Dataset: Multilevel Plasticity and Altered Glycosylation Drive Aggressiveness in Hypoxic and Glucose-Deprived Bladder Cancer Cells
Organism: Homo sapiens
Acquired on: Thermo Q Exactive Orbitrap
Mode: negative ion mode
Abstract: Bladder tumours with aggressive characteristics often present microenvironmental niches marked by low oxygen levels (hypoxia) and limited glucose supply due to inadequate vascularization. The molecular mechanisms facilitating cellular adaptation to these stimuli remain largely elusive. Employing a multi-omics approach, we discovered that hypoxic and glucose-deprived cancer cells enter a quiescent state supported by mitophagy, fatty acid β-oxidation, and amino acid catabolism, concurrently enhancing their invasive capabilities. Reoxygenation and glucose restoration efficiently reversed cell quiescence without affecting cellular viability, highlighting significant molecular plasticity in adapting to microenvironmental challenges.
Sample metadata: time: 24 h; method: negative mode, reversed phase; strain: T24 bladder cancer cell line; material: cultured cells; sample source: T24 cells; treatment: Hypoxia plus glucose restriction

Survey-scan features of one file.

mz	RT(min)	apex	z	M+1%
234.979	15.75	1.7e5	-	-
199.850	15.75	1.7e5	-	-
259.934	15.75	1.7e5	-	-
312.914	15.75	1.7e5	-	-
335.887	15.75	1.3e5	-	-
318.799	15.75	1.2e5	-	-
305.927	15.75	1.2e5	-	-
163.882	15.75	1.2e5	-	-
373.884	15.75	1.2e5	-	-
181.917	15.75	1.1e5	-	-
136.932	15.75	9.7e4	-	-
142.951	15.75	9.5e4	-	-
240.879	15.77	5.8e5	-	-
195.855	15.77	3.1e5	-	-
252.997	15.77	2.4e5	-	-
202.940	15.77	2.2e5	-	-
206.918	15.77	2.0e5	-	-
242.876	15.77	2.0e5	-	-
139.977	15.77	1.9e5	-	-
178.991	15.77	1.9e5	-	-
370.839	15.77	1.9e5	-	-
227.953	15.77	1.3e5	-	-
191.955	15.77	1.2e5	-	-
397.857	15.77	1.1e5	-	-
281.011	15.77	1.1e5	-	-
196.972	15.77	9.6e4	-	-
277.906	15.77	8.7e4	-	-
140.953	15.79	3.5e5	-	-
396.839	15.79	3.4e5	-	-
246.966	15.79	2.8e5	-	-
269.937	15.79	1.9e5	-	-
213.883	15.79	1.8e5	-	-
219.930	15.79	1.7e5	-	-
317.823	15.79	1.3e5	-	-
336.881	15.79	1.3e5	-	-
265.896	15.79	1.3e5	-	-
328.886	15.79	1.2e5	-	-
188.862	15.79	1.1e5	-	-
161.876	15.79	1.1e5	-	-
295.917	15.79	1.1e5	-	-
225.002	15.81	5.3e5	-	-
267.899	15.81	4.3e5	-	-
205.916	15.81	2.9e5	-	-
178.958	15.81	1.8e5	-	-
238.916	15.81	1.3e5	-	-
176.979	15.81	1.3e5	-	-
144.991	15.81	1.2e5	-	-
408.790	15.81	1.1e5	-	-
337.894	15.81	9.7e4	-	-
183.925	15.81	9.6e4	-	-
179.004	15.83	2.9e5	-	-
264.964	15.83	1.2e5	-	-
302.900	15.83	9.6e4	-	-
335.900	15.85	2.5e5	-	-
197.964	15.85	1.8e5	-	-
246.943	15.85	1.8e5	-	-
395.866	15.85	1.2e5	-	-
151.002	15.85	1.1e5	-	-
156.030	15.85	9.7e4	-	-
379.822	15.85	9.2e4	-	-
223.963	15.88	3.4e5	-	-
339.842	15.88	2.7e5	-	-
363.894	15.88	2.3e5	-	-
169.969	15.88	2.0e5	-	-
271.888	15.88	1.3e5	-	-
435.823	15.88	1.3e5	-	-
236.914	15.88	1.3e5	-	-
469.799	15.88	1.2e5	-	-
445.814	15.88	1.1e5	-	-
307.891	15.88	1.1e5	-	-
198.890	15.88	9.7e4	-	-
397.870	15.90	2.2e5	-	-
338.833	15.90	2.1e5	-	-
484.763	15.90	1.6e5	-	-
395.831	15.90	1.3e5	-	-
295.894	15.90	1.1e5	-	-
384.827	15.90	1.1e5	-	-
281.885	15.90	1.0e5	-	-
413.842	15.90	9.1e4	-	-
225.909	15.90	8.8e4	-	-
367.837	15.92	5.6e5	-	-
369.874	15.92	2.4e5	-	-
221.905	15.92	1.5e5	-	-
274.876	15.92	1.2e5	-	-
207.940	15.92	1.1e5	-	-
455.810	15.92	1.0e5	-	-
356.843	15.92	1.0e5	-	-
178.924	15.92	9.6e4	-	-
208.011	15.92	8.1e4	-	-
295.833	15.92	7.3e4	-	-
263.867	15.94	1.2e5	-	-
151.941	15.94	8.3e4	-	-
456.771	15.94	8.1e4	-	-
284.902	15.96	2.3e5	-	-
366.828	15.96	2.1e5	-	-
257.883	15.96	2.0e5	-	-
295.844	15.96	2.0e5	-	-
269.907	15.96	1.9e5	-	-
170.941	15.96	1.5e5	-	-
244.914	15.96	1.3e5	-	-
135.901	15.96	1.1e5	-	-
424.819	15.96	1.1e5	-	-
346.842	15.96	9.4e4	-	-
153.894	15.96	8.6e4	-	-
380.817	15.96	7.7e4	-	-
286.898	15.98	2.0e5	-	-
208.931	15.98	1.6e5	-	-
247.924	15.98	1.6e5	-	-
515.775	15.98	1.5e5	-	-
265.916	15.98	1.5e5	-	-
496.789	15.98	1.3e5	-	-
526.749	15.98	1.2e5	-	-
512.758	15.98	1.2e5	-	-
357.808	15.98	1.2e5	-	-
155.909	15.98	1.1e5	-	-
456.756	15.98	1.0e5	-	-
225.927	15.98	8.9e4	-	-
390.796	15.98	8.9e4	-	-
392.835	15.98	7.4e4	-	-
395.782	16.01	5.7e5	-	-
276.859	16.01	2.5e5	-	-
312.896	16.01	1.5e5	-	-
322.864	16.01	1.3e5	-	-
541.712	16.01	1.1e5	-	-
142.875	16.01	9.9e4	-	-
183.877	16.01	9.4e4	-	-
212.897	16.01	9.3e4	-	-
185.878	16.01	8.9e4	-	-
440.829	16.01	8.6e4	-	-
289.855	16.01	8.3e4	-	-
137.035	16.01	7.6e4	-	-
368.795	16.01	7.6e4	-	-
498.786	16.03	3.2e5	-	-
145.930	16.03	3.0e5	-	-
296.865	16.03	1.9e5	-	-
391.803	16.03	1.3e5	-	-
129.866	16.03	9.2e4	-	-
419.749	16.03	9.1e4	-	-
454.820	16.03	9.0e4	-	-
385.754	16.03	8.6e4	-	-
197.886	16.03	8.3e4	-	-
359.818	16.03	8.0e4	-	-
135.946	16.05	5.5e5	-	-
242.888	16.05	4.8e5	-	-
424.785	16.05	4.3e5	-	-
330.816	16.05	3.8e5	-	-
396.790	16.05	3.6e5	-	-
185.893	16.05	3.6e5	-	-
273.868	16.05	3.2e5	-	-
301.863	16.05	2.9e5	-	-
367.787	16.05	2.5e5	-	-
268.825	16.05	2.2e5	-	-
408.812	16.05	2.0e5	-	-
328.837	16.05	1.9e5	-	-
302.821	16.05	1.8e5	-	-
384.839	16.05	1.7e5	-	-
222.926	16.05	1.4e5	-	-
198.881	16.05	1.0e5	-	-
104.920	16.05	9.5e4	-	-
115.076	16.05	9.4e4	-	-
412.772	16.05	8.7e4	-	-
121.906	16.05	8.6e4	-	-
311.819	16.05	8.4e4	-	-
132.922	16.05	8.3e4	-	-
394.795	16.05	8.2e4	-	-
497.793	16.05	7.9e4	-	-
244.885	16.07	1.7e5	-	-
281.876	16.07	1.4e5	-	-
158.935	16.07	1.4e5	-	-
207.941	16.07	1.3e5	-	-
441.775	16.07	1.1e5	-	-
171.904	16.07	1.1e5	-	-
231.854	16.07	1.1e5	-	-
532.766	16.07	9.9e4	-	-
230.878	16.07	8.5e4	-	-
327.878	16.07	7.9e4	-	-
285.817	16.07	7.4e4	-	-
346.803	16.07	7.4e4	-	-
179.042	16.09	3.6e5	-	-
186.930	16.09	8.2e4	-	-
358.811	16.12	1.8e5	-	-
218.886	16.12	1.5e5	-	-
469.782	16.12	1.4e5	-	-
248.848	16.12	1.3e5	-	-
164.947	16.12	1.1e5	-	-
203.859	16.12	1.0e5	-	-
393.787	16.12	9.6e4	-	-
413.781	16.12	8.6e4	-	-
159.930	16.12	6.7e4	-	-
386.762	16.12	6.6e4	-	-
245.860	16.14	1.4e5	-	-
161.857	16.14	7.1e4	-	-
317.961	16.16	1.5e5	-	-
211.893	16.16	1.4e5	-	-
169.898	16.16	1.4e5	-	-
391.791	16.16	1.0e5	-	-
198.903	16.16	9.3e4	-	-
309.862	16.16	8.6e4	-	-
447.744	16.16	8.2e4	-	-
97.959	16.16	7.7e4	-	-
448.751	16.16	7.4e4	-	-
303.785	16.16	7.4e4	-	-
165.902	16.16	7.3e4	-	-
222.898	16.16	7.2e4	-	-
167.882	16.18	8.7e4	-	-
198.906	16.18	8.2e4	-	-
98.963	16.18	7.2e4	-	-
239.888	16.18	7.2e4	-	-
204.932	16.20	2.0e5	-	-
175.978	16.20	1.6e5	-	-
247.840	16.25	3.1e5	-	-
278.881	16.25	8.5e4	-	-
223.903	16.25	7.3e4	-	-
202.009	16.25	6.1e4	-	-
150.920	16.27	7.7e4	-	-
295.833	16.27	7.2e4	-	-
380.799	16.29	6.8e4	-	-
121.906	16.29	6.7e4	-	-
226.914	16.29	6.1e4	-	-
150.989	16.34	1.0e5	-	-
92.919	16.34	6.5e4	-	-
82.953	16.34	6.3e4	-	-
153.894	16.34	6.1e4	-	-
239.060	16.34	5.5e4	-	-
213.897	16.36	8.3e4	-	-
482.813	16.36	6.6e4	-	-
512.758	16.36	6.4e4	-	-
117.055	16.38	6.4e4	-	-
194.928	16.40	1.2e5	-	-
75.008	16.40	7.1e4	-	-
380.817	16.40	4.9e4	-	-
316.872	16.49	6.5e4	-	-
178.971	16.51	2.2e5	-	-
233.880	16.51	1.0e5	-	-
312.914	16.51	7.2e4	-	-
115.920	16.51	6.6e4	-	-
393.787	16.53	6.6e4	-	-
258.873	16.53	6.4e4	-	-
303.785	16.53	6.1e4	-	-
268.875	16.56	7.6e4	-	-
150.989	16.58	9.0e4	-	-
310.872	16.58	8.4e4	-	-
391.803	16.58	7.0e4	-	-
239.060	16.58	6.9e4	-	-
454.805	16.58	6.2e4	-	-
78.958	16.58	5.8e4	-	-
172.830	16.60	7.1e4	-	-
136.872	16.60	5.9e4	-	-
178.912	16.62	1.3e5	-	-
178.924	16.62	6.7e4	-	-
202.961	16.65	7.3e4	-	-
275.918	16.65	7.1e4	-	-
203.859	16.65	6.4e4	-	-
322.852	16.67	6.2e4	-	-
249.850	16.67	5.6e4	-	-
208.977	16.67	5.5e4	-	-
196.921	16.69	7.5e4	-	-
201.924	16.69	5.0e4	-	-
441.775	16.71	6.2e4	-	-
179.003	16.73	1.5e5	-	-
424.819	16.73	7.1e4	-	-
90.027	16.73	5.5e4	-	-
202.009	16.76	6.3e4	-	-
137.035	16.76	6.0e4	-	-
372.902	16.76	5.8e4	-	-
395.831	16.76	5.8e4	-	-
302.899	16.78	7.6e4	-	-
317.961	16.78	6.8e4	-	-
92.919	16.78	6.5e4	-	-
408.791	16.78	6.4e4	-	-
321.873	16.78	6.1e4	-	-
207.914	16.89	1.5e5	-	-
307.891	16.89	7.3e4	-	-
178.965	16.91	5.2e5	-	-
150.972	16.91	1.9e5	-	-
174.942	16.91	1.4e5	-	-
96.954	16.91	1.3e5	-	-
146.928	16.91	8.6e4	-	-
190.913	16.91	8.2e4	-	-
214.862	16.91	6.6e4	-	-
265.916	16.91	6.5e4	-	-
176.962	16.93	9.6e4	-	-
174.948	16.93	7.3e4	-	-
100.953	16.93	6.2e4	-	-
96.964	16.95	1.2e5	-	-
178.991	16.98	5.4e5	-	-
178.962	16.98	3.6e5	-	-
150.992	16.98	1.9e5	-	-
207.949	16.98	1.4e5	-	-
174.968	16.98	1.4e5	-	-
96.965	16.98	1.2e5	-	-
146.948	16.98	9.1e4	-	-
190.943	16.98	8.6e4	-	-
289.855	16.98	5.8e4	-	-
178.916	17.00	5.1e5	-	-
226.981	17.00	7.2e4	-	-
121.906	17.00	6.7e4	-	-
207.941	17.00	6.6e4	-	-
316.872	17.00	6.4e4	-	-
248.913	17.00	6.4e4	-	-
229.964	17.00	5.9e4	-	-
150.989	17.02	1.0e5	-	-
309.861	17.02	7.5e4	-	-
445.814	17.02	7.2e4	-	-
174.964	17.02	7.0e4	-	-
324.880	17.02	6.9e4	-	-
424.819	17.02	6.7e4	-	-
184.877	17.04	6.0e4	-	-
165.902	17.04	5.9e4	-	-
150.977	17.06	7.7e4	-	-
372.902	17.06	7.4e4	-	-
259.934	17.06	7.1e4	-	-
427.786	17.06	6.7e4	-	-
194.928	17.06	6.7e4	-	-
242.877	17.06	6.6e4	-	-
384.826	17.06	5.9e4	-	-
436.818	17.06	5.4e4	-	-
368.845	17.09	6.9e4	-	-
295.894	17.09	6.6e4	-	-
78.958	17.11	7.1e4	-	-
152.035	17.11	5.4e4	-	-
242.917	17.13	5.9e4	-	-
309.869	17.13	5.4e4	-	-
322.852	17.13	5.1e4	-	-
454.806	17.15	7.2e4	-	-
100.953	17.15	7.2e4	-	-
145.050	17.15	6.2e4	-	-
294.886	17.15	6.2e4	-	-
174.865	17.15	5.9e4	-	-
92.919	17.15	5.7e4	-	-
336.893	17.15	5.6e4	-	-
297.932	17.15	5.3e4	-	-
124.983	17.15	5.3e4	-	-
150.920	17.18	7.5e4	-	-
161.933	17.18	7.0e4	-	-
469.799	17.18	6.0e4	-	-
379.822	17.18	5.7e4	-	-
414.757	17.18	5.0e4	-	-
174.963	17.20	6.0e4	-	-
283.852	17.20	5.8e4	-	-
484.763	17.20	5.8e4	-	-
202.009	17.22	8.1e4	-	-
172.830	17.22	7.5e4	-	-
154.947	17.24	6.4e4	-	-
239.060	17.24	6.3e4	-	-
178.970	17.26	2.3e5	-	-
255.823	17.26	6.9e4	-	-
185.878	17.26	6.5e4	-	-
322.864	17.26	5.8e4	-	-
208.961	17.26	5.5e4	-	-
243.904	17.26	5.2e4	-	-
263.866	17.29	6.7e4	-	-
148.984	17.29	6.2e4	-	-
150.988	17.31	6.8e4	-	-
174.963	17.33	6.6e4	-	-
233.880	17.35	6.3e4	-	-
144.909	17.35	5.3e4	-	-
365.885	17.37	7.5e4	-	-
268.875	17.37	6.5e4	-	-
289.855	17.37	5.5e4	-	-
275.918	17.42	6.3e4	-	-
264.964	17.44	5.6e4	-	-
198.881	17.46	5.6e4	-	-
197.886	17.48	7.6e4	-	-
526.748	17.48	7.5e4	-	-
174.964	17.48	6.4e4	-	-
176.979	17.48	6.4e4	-	-
207.941	17.48	5.9e4	-	-
436.818	17.48	5.9e4	-	-
150.933	17.48	5.8e4	-	-
202.009	17.51	6.6e4	-	-
213.897	17.53	5.9e4	-	-
294.886	17.53	5.5e4	-	-
185.878	17.55	6.0e4	-	-
357.808	17.55	5.4e4	-	-
174.948	17.57	9.2e4	-	-
150.976	17.57	8.9e4	-	-
190.858	17.57	7.4e4	-	-
344.823	17.57	6.3e4	-	-
242.908	17.59	5.9e4	-	-
392.835	17.62	6.3e4	-	-
178.966	17.64	3.2e5	-	-
178.992	17.66	4.3e5	-	-
150.992	17.66	1.7e5	-	-
174.968	17.66	1.5e5	-	-
207.947	17.66	1.1e5	-	-
96.964	17.66	9.9e4	-	-
146.948	17.66	9.1e4	-	-
190.943	17.66	8.3e4	-	-
397.857	17.66	7.3e4	-	-
445.814	17.66	5.9e4	-	-
154.947	17.68	6.1e4	-	-
255.823	17.68	6.0e4	-	-
285.878	17.68	5.4e4	-	-
322.853	17.71	6.5e4	-	-
316.872	17.71	6.3e4	-	-
178.964	17.73	4.8e5	-	-
207.914	17.73	1.3e5	-	-
96.954	17.73	9.3e4	-	-
146.928	17.73	8.8e4	-	-
